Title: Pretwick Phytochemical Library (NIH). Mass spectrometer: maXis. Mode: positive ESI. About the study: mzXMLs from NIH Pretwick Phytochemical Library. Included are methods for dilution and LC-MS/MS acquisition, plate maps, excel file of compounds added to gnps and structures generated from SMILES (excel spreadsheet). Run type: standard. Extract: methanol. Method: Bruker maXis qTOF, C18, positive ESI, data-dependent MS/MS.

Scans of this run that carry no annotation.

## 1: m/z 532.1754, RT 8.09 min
m/z:
495.2929; 530.4114; 305.1352; 530.3214; 529.3904; 123.1191; 529.3204; 133.0896; 425.1058; 156.1339
Relative:
100.0; 22.7; 20.4; 20.1; 17.5; 16.4; 14.9; 14.7; 12.9; 12.6

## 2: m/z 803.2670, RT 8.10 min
m/z:
413.2669; 414.2699; 301.1391; 302.1431; 415.2699; 319.1545; 254.1538; 466.2256; 253.1363; 801.6130
Relative:
100.0; 18.5; 13.3; 6.1; 6.0; 4.2; 4.1; 4.0; 3.9; 3.9

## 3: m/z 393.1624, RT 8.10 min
m/z:
149.0248; 167.0356; 186.9048; 150.0244; 375.2173; 122.0308; 116.8822; 128.9506; 390.2589; 351.1657
Relative:
100.0; 15.0; 12.6; 11.1; 10.5; 10.0; 9.6; 9.6; 9.4; 9.1

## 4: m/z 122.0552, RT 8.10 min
m/z:
106.0658; 107.0722; 108.0797; 120.0775
Relative:
100.0; 24.0; 10.2; 8.8

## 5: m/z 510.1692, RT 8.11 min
m/z:
172.1164; 158.9646; 212.1723; 507.3288; 116.0553; 122.0959; 371.1561; 357.1321; 413.2584; 123.0972
Relative:
100.0; 93.1; 91.4; 88.0; 86.3; 79.3; 77.6; 75.9; 72.4; 70.7

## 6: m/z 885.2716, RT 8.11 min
m/z:
495.3040; 226.9571; 474.1207; 534.2943; 775.5445; 413.2616; 216.0309; 775.5086; 173.1166; 146.0298
Relative:
100.0; 81.2; 70.7; 52.6; 51.9; 46.6; 45.9; 42.1; 39.1; 38.4

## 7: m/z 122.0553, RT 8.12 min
m/z:
106.0673; 107.0765
Relative:
100.0; 64.3

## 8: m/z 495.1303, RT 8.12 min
m/z:
308.8045; 159.9676; 200.2388; 244.8397; 360.1705; 493.3365; 266.9262; 361.1759; 158.9646; 323.1638
Relative:
100.0; 91.4; 86.2; 79.3; 77.6; 72.4; 68.9; 67.2; 65.5; 65.5

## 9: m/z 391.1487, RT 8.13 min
m/z:
149.0236; 194.9958; 151.0240; 347.1604; 225.0454; 107.0704; 122.0969; 121.0283; 389.2469; 149.0008
Relative:
100.0; 30.4; 29.8; 29.8; 29.2; 28.6; 27.3; 24.8; 24.8; 21.7

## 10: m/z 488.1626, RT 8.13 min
m/z:
121.0195; 361.2182; 265.9682; 173.1155; 226.1605; 136.1102; 361.2034; 223.9838; 348.1665; 413.2662
Relative:
100.0; 90.9; 80.0; 78.2; 76.4; 74.6; 74.6; 70.9; 70.9; 70.9

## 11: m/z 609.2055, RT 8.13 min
m/z:
184.8906; 441.2255; 606.3922; 607.3818; 171.9154; 241.9706; 606.9094; 158.9623; 564.6777; 311.2822
Relative:
100.0; 72.6; 71.0; 48.7; 47.0; 47.0; 42.7; 41.0; 41.0; 40.2

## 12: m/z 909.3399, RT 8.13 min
m/z:
226.9508; 233.0301; 524.3646; 135.0026; 101.0613; 395.9288; 129.9789; 267.0433; 538.3925; 362.9976
Relative:
100.0; 89.1; 89.1; 82.8; 81.2; 81.2; 75.0; 75.0; 73.5; 70.3

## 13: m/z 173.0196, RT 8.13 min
m/z:
159.0941; 160.1004; 130.0730; 116.0618; 156.0750; 158.1102; 157.0958; 98.9634; 147.0612; 158.0886
Relative:
100.0; 92.0; 75.0; 64.0; 52.0; 51.0; 45.0; 42.0; 41.0; 41.0

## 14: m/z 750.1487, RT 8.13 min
m/z:
709.3695; 711.3812; 710.3771; 695.3447; 693.3484; 712.3963; 226.9540; 331.1491; 285.8430; 413.2663
Relative:
100.0; 48.8; 42.6; 21.5; 18.0; 16.1; 11.3; 10.6; 10.4; 10.2

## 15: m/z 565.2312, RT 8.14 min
m/z:
563.3757; 562.4394; 562.3802; 562.4111; 100.9950; 173.0845; 312.3427; 209.0382; 156.9508; 137.0123
Relative:
100.0; 20.8; 20.6; 17.2; 16.1; 13.8; 13.8; 13.0; 12.8; 12.2

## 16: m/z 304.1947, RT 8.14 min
m/z:
212.2361; 152.9965; 134.0950; 120.0556; 243.1448; 97.9068; 179.9531; 261.1432; 276.1225
Relative:
100.0; 67.1; 63.0; 56.2; 56.2; 52.1; 50.7; 47.9; 46.6

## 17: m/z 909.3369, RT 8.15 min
m/z:
226.9543; 906.6660; 411.1761; 906.6249; 427.5063; 329.2523; 490.7950; 362.9474; 367.2446; 442.0012
Relative:
100.0; 53.8; 47.1; 41.2; 38.7; 36.1; 35.3; 33.6; 33.6; 32.8

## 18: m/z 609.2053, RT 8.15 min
m/z:
255.2271; 145.0236; 297.0509; 384.9559; 570.3611; 341.7706; 565.4333; 158.9644; 242.9493; 107.9658
Relative:
100.0; 87.3; 82.6; 82.6; 77.8; 74.6; 73.1; 71.4; 71.4; 68.3

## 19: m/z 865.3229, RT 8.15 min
m/z:
226.9560; 863.5988; 456.8398; 265.9607; 263.1185; 352.8045; 253.1075; 307.1935; 252.9714; 657.9217
Relative:
100.0; 83.9; 65.6; 55.9; 53.8; 52.7; 50.5; 50.5; 48.4; 48.4

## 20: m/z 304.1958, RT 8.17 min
m/z:
212.2385; 213.2515; 172.9864; 158.8587; 275.1490; 289.1589; 259.1780; 229.2889; 231.1068; 140.1374
Relative:
100.0; 29.2; 27.6; 26.0; 23.4; 22.4; 21.9; 20.8; 20.8; 18.8

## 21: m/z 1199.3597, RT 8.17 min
m/z:
219.1756; 556.8657; 201.0893; 1174.7371; 1174.6688; 220.1745; 488.2267; 785.3596; 923.5432; 1168.3676
Relative:
100.0; 49.1; 48.2; 43.6; 40.9; 40.0; 40.0; 38.2; 38.2; 37.3

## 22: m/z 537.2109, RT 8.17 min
m/z:
147.0846; 217.1637; 456.2052; 469.3879; 318.7517; 342.1968; 497.3279; 265.9596; 534.3890; 243.9363
Relative:
100.0; 92.6; 87.0; 87.0; 85.2; 83.3; 81.5; 77.8; 77.8; 75.9

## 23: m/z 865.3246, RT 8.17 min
m/z:
863.5864; 456.8388; 507.1584; 101.1288; 245.0348; 627.2429; 158.9665; 745.4301; 132.9815; 207.0999
Relative:
100.0; 54.9; 53.9; 50.0; 49.0; 49.0; 48.0; 48.0; 46.1; 45.1

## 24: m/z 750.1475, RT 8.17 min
m/z:
709.3724; 710.3818; 711.3867; 693.3524; 693.3325; 693.3601; 712.3738; 709.7697; 411.7323; 660.7413
Relative:
100.0; 75.3; 52.8; 25.3; 23.4; 21.6; 20.0; 19.4; 18.8; 18.1

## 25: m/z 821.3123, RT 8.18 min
m/z:
158.9590; 596.7388; 819.0485; 261.2424; 226.9566; 794.5146; 738.5558; 164.7981; 339.1588; 242.9257
Relative:
100.0; 58.3; 52.8; 47.2; 43.5; 42.6; 41.7; 40.7; 40.7; 39.8

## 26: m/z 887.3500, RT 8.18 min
m/z:
821.5879; 226.9491; 663.4196; 243.9388; 775.5245; 473.0992; 775.5787; 328.9180; 200.9426; 270.9821
Relative:
100.0; 52.8; 52.8; 51.4; 49.3; 45.8; 43.1; 39.6; 38.2; 36.8

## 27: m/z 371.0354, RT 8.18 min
m/z:
368.4289; 369.4301; 283.2614; 282.2660; 331.1829; 159.0694; 319.9788; 369.3713; 193.0432; 327.1819
Relative:
100.0; 88.3; 50.4; 45.9; 42.3; 39.6; 36.0; 34.2; 26.1; 19.8

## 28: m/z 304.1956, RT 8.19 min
m/z:
212.2368; 127.9172; 215.0776; 174.9052; 121.1065; 213.2435; 145.9644; 121.0277; 288.1277; 238.0137
Relative:
100.0; 31.4; 31.4; 28.3; 26.2; 26.2; 20.9; 18.8; 18.8; 12.0

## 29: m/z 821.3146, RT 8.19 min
m/z:
226.9520; 118.8828; 202.8997; 714.6509; 818.5815; 819.6436; 819.5612; 308.8591; 394.0521; 755.4786
Relative:
100.0; 72.1; 69.6; 65.8; 65.8; 63.3; 62.0; 59.5; 59.5; 59.5

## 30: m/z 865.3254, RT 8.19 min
m/z:
799.5211; 317.2008; 158.9702; 861.6705; 845.7776; 437.8800; 173.0728; 173.1618; 218.9183; 265.9017
Relative:
100.0; 98.2; 96.4; 91.1; 89.3; 87.5; 85.7; 82.2; 82.2; 82.2

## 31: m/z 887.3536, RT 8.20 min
m/z:
821.5924; 129.9919; 775.5392; 885.6248; 822.5756; 775.5041; 219.1951; 324.9035; 884.5947; 663.4016
Relative:
100.0; 66.0; 57.1; 56.0; 37.5; 33.9; 33.3; 33.3; 32.1; 31.5

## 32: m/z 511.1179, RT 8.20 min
m/z:
508.3305; 116.0549; 184.8875; 252.2781; 468.4398; 135.1338; 145.0617; 308.8066; 436.2157; 448.6994
Relative:
100.0; 90.5; 90.5; 54.7; 50.5; 48.4; 47.4; 47.4; 47.4; 47.4

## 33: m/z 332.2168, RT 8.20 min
m/z:
240.2690; 241.2706; 119.0869; 317.1938; 129.9851; 123.0880; 136.1166; 330.2130; 242.2668; 330.0647
Relative:
100.0; 52.9; 48.1; 48.1; 45.2; 43.3; 39.4; 34.6; 33.6; 32.7

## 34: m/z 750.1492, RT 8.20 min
m/z:
709.3716; 710.3784; 712.3790; 218.0798; 387.2311; 269.1021; 712.1259; 414.2643; 555.2184; 430.9236
Relative:
100.0; 40.6; 31.8; 18.9; 16.7; 16.4; 16.4; 16.0; 15.4; 15.1

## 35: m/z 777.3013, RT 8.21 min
m/z:
129.9951; 775.5453; 616.6301; 221.0876; 517.3738; 138.0715; 261.1197; 371.1630; 158.9602; 554.9314
Relative:
100.0; 98.7; 77.9; 75.4; 74.0; 70.1; 70.1; 70.1; 68.9; 66.3

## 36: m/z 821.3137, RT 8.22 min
m/z:
243.9323; 819.5864; 226.9458; 420.2928; 433.2520; 818.5614; 197.9768; 388.8614; 735.4748; 184.8822
Relative:
100.0; 73.4; 68.3; 64.5; 59.5; 59.5; 58.2; 56.9; 56.9; 55.7

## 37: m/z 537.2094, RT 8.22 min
m/z:
129.9884; 184.8849; 535.3225; 535.4100; 129.9509; 326.8215; 370.6992; 158.9688; 171.0675; 219.1064
Relative:
100.0; 72.7; 59.6; 59.6; 45.4; 43.4; 42.4; 40.4; 39.4; 39.4

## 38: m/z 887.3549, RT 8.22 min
m/z:
663.4106; 645.3955; 775.5258; 821.6218; 330.1765; 884.5892; 804.5360; 243.9483; 677.1918; 589.3416
Relative:
100.0; 71.4; 63.3; 63.3; 56.1; 54.1; 52.0; 47.9; 47.9; 46.9

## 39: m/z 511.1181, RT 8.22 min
m/z:
509.3274; 211.0450; 508.3395; 364.4148; 441.2257; 172.1126; 186.0912; 284.2854; 231.7816; 296.9983
Relative:
100.0; 89.9; 88.0; 86.0; 80.0; 78.0; 72.0; 70.0; 68.0; 68.0

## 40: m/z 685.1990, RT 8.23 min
m/z:
297.2762; 163.0726; 409.2919; 683.4266; 110.9785; 319.2346; 654.3859; 261.0650; 401.3743; 420.8438
Relative:
100.0; 95.5; 81.8; 78.8; 74.2; 69.7; 69.7; 68.2; 68.2; 66.7

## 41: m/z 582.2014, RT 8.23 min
m/z:
243.9438; 349.2867; 165.0457; 175.9646; 213.0157; 226.9672; 273.1713; 243.1190; 313.1968; 579.3682
Relative:
100.0; 79.2; 70.7; 64.6; 63.4; 63.4; 59.8; 58.5; 58.5; 58.5

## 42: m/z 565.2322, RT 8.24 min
m/z:
563.3707; 562.3577; 226.9537; 158.9592; 532.8570; 562.4034; 563.4497; 561.3022; 107.9633; 120.0812
Relative:
100.0; 29.6; 24.8; 20.6; 14.1; 14.1; 14.1; 13.8; 13.5; 13.5

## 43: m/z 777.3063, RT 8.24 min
m/z:
371.1565; 775.5149; 442.2946; 773.0173; 348.1085; 216.9294; 107.9715; 158.9712; 197.9824; 350.2618
Relative:
100.0; 95.8; 86.1; 86.1; 80.6; 76.4; 75.0; 70.8; 70.8; 69.4

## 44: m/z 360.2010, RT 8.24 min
m/z:
353.7270; 183.1732; 219.2183; 296.2989; 158.9637; 288.1642; 323.1187; 119.0823; 323.1617
Relative:
100.0; 47.6; 47.6; 42.8; 38.1; 32.4; 31.4; 19.0; 9.5

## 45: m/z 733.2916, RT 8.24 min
m/z:
226.9462; 683.5250; 726.4133; 158.9687; 689.8878; 251.1913; 300.9765; 395.1226; 703.0397; 403.2224
Relative:
100.0; 56.8; 56.8; 53.9; 51.0; 50.0; 50.0; 48.0; 46.1; 45.1

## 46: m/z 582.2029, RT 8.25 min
m/z:
107.9645; 414.2877; 374.1905; 371.1667; 383.2303; 175.9461; 423.9114; 226.9528; 404.0701; 579.3947
Relative:
100.0; 81.9; 77.8; 68.1; 68.1; 65.3; 65.3; 63.9; 63.9; 63.9

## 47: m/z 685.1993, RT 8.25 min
m/z:
283.2482; 341.0080; 642.4207; 295.9325; 332.8141; 541.8391; 603.3826; 650.9081; 682.9579; 503.3770
Relative:
100.0; 89.1; 89.1; 87.2; 85.4; 85.4; 81.8; 81.8; 81.8; 80.0

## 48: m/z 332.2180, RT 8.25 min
m/z:
240.2675; 129.9826; 188.8489; 119.0823; 184.0010; 158.9587; 302.1758; 203.0864; 158.0942; 315.1900
Relative:
100.0; 37.0; 33.1; 32.3; 32.3; 31.5; 30.7; 29.9; 29.1; 26.8

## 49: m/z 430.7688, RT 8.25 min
m/z:
311.2854; 184.8971; 209.0086; 228.1868; 312.3013; 215.1560; 204.0889; 324.0818; 428.3856; 309.2608
Relative:
100.0; 59.6; 53.5; 50.5; 49.5; 42.4; 38.4; 37.4; 34.4; 32.3

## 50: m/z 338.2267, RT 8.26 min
m/z:
95.0862; 107.0862; 97.1006; 114.0916; 125.0955; 149.1327; 100.0752; 109.1024; 139.1094; 121.1013
Relative:
100.0; 86.5; 73.3; 68.8; 64.4; 63.1; 58.2; 51.2; 50.0; 49.2

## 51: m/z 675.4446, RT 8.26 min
m/z:
338.3407; 321.3160; 303.3040; 121.1019; 109.1003; 198.1848; 226.2183; 170.1542; 339.3429; 322.3206
Relative:
100.0; 39.4; 34.8; 27.5; 23.8; 17.7; 17.4; 16.0; 14.8; 13.4

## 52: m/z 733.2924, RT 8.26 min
m/z:
265.9625; 700.9431; 688.0876; 327.0743; 663.3383; 455.2370; 175.9572; 243.9210; 465.2280; 730.7616
Relative:
100.0; 93.4; 76.3; 75.0; 72.4; 68.4; 65.8; 64.5; 64.5; 64.5

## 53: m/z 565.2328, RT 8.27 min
m/z:
563.3735; 158.9605; 562.3866; 282.2768; 267.1367; 311.8888; 562.4357; 139.0863; 226.9550; 532.3665
Relative:
100.0; 40.8; 36.2; 22.3; 20.9; 17.0; 17.0; 16.7; 15.2; 15.2

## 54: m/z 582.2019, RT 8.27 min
m/z:
546.3583; 244.2226; 107.9636; 579.5007; 215.1537; 260.7861; 539.9896; 269.1246; 545.6514; 199.9823
Relative:
100.0; 83.9; 82.1; 82.1; 80.4; 76.8; 76.8; 75.0; 69.6; 67.9

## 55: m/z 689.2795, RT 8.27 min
m/z:
685.4253; 619.5382; 687.5054; 663.3895; 686.9474; 619.4323; 197.9690; 464.2840; 686.4481; 664.1377
Relative:
100.0; 76.5; 72.4; 66.3; 63.3; 62.2; 59.2; 58.2; 56.1; 53.1

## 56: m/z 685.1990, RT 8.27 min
m/z:
184.8909; 683.4438; 421.2451; 343.1330; 445.7662; 297.2736; 285.2635; 358.0571; 158.9652; 161.1194
Relative:
100.0; 58.4; 55.6; 50.0; 50.0; 45.4; 44.4; 44.4; 43.5; 43.5

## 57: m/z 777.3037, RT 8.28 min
m/z:
773.5325; 775.5170; 335.2247; 392.2569; 205.0716; 369.8998; 441.3548; 551.3007; 395.1740; 625.4305
Relative:
100.0; 87.1; 80.0; 77.1; 74.3; 72.9; 68.6; 68.6; 64.3; 64.3

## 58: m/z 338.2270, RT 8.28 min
m/z:
121.1029; 135.1151; 107.0862; 111.1180; 111.0806; 296.3266; 149.1319; 95.0869; 97.0637; 109.1013
Relative:
100.0; 86.5; 73.7; 70.1; 62.5; 58.1; 56.2; 44.8; 41.7; 37.0

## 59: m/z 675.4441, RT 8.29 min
m/z:
338.3418; 321.3138; 339.3387; 191.1815; 303.3061; 139.1148; 123.1163; 170.1504; 111.1166; 114.0935
Relative:
100.0; 45.1; 16.5; 15.7; 12.3; 11.6; 10.7; 10.7; 10.4; 9.9

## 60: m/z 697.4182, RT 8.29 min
m/z:
360.3233; 361.3266; 311.2940; 362.3280; 119.1370; 312.3069; 639.4703; 283.2638; 411.9592; 582.8774
Relative:
100.0; 20.9; 11.9; 4.3; 3.6; 3.3; 3.3; 3.3; 3.2; 3.2
